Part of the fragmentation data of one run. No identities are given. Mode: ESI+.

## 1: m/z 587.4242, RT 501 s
142.126  10, 143.038  10, 261.132  17, 317.173  10, 323.152  13, 397.225  13, 411.376  28, 533.258  12, 535.304  22, 558.026  15, 584.409  23, 584.452  23, 585.445  141, 587.426  1000

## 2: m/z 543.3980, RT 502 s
95.087  10, 158.123  7, 233.082  7, 287.150  7, 333.250  11, 337.112  26, 338.120  7, 505.299  11, 539.863  7, 540.403  14, 540.486  8, 541.325  10, 541.416  118, 543.398  1000

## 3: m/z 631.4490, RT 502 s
123.118  10, 305.160  15, 311.299  45, 312.305  12, 333.173  13, 589.357  15, 627.933  19, 628.423  178, 628.923  122, 629.337  13, 629.424  132, 629.465  154, 629.930  29, 631.451  1000

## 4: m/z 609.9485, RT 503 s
117.092  309, 175.135  124, 267.169  130, 283.265  133, 311.309  123, 337.113  124, 389.261  194, 447.302  156, 541.296  178, 606.414  782, 606.475  134, 606.910  1000, 607.413  735, 608.408  411

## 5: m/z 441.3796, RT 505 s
107.087  656, 121.104  725, 123.120  1000, 135.121  633, 147.118  702, 175.153  817, 315.107  771, 423.360  595, 439.327  954

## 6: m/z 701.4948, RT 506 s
89.061  6, 226.958  11, 310.292  7, 337.111  9, 365.144  14, 388.401  6, 389.262  6, 438.299  7, 697.977  8, 698.447  13, 698.533  7, 698.673  7, 699.483  35, 701.495  1000

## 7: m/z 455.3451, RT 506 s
135.120  13, 137.100  13, 437.350  20, 438.349  26, 439.347  16, 452.332  22, 452.398  29, 453.346  44, 453.391  61, 455.343  1000

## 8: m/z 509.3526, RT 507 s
89.059  36, 133.104  42, 202.171  39, 340.185  45, 342.891  51, 365.234  34, 449.359  45, 466.339  35, 507.338  200, 507.369  199, 507.447  40, 509.355  1000

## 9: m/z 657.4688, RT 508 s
309.284  7, 583.415  8, 589.362  10, 631.419  7, 654.445  27, 655.050  6, 655.371  16, 655.457  34, 655.906  7, 655.948  8, 657.468  1000

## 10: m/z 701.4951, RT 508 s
226.958  6, 310.289  12, 337.115  7, 365.131  9, 409.782  5, 467.823  5, 698.463  11, 699.484  21, 701.495  1000

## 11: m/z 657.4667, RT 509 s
309.281  10, 310.286  8, 337.120  6, 653.884  5, 653.950  12, 654.382  6, 654.454  19, 654.758  6, 654.947  6, 655.466  27, 655.859  5, 655.942  8, 657.468  1000

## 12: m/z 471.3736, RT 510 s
95.086  37, 121.101  30, 187.041  40, 261.111  36, 469.373  113, 469.430  32, 471.374  1000

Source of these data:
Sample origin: Homo sapiens
Acquired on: impact
Sample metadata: method: C18 RP-UHPLC, positive mode, Bruker Maxis Impact; material: Urine
Dataset: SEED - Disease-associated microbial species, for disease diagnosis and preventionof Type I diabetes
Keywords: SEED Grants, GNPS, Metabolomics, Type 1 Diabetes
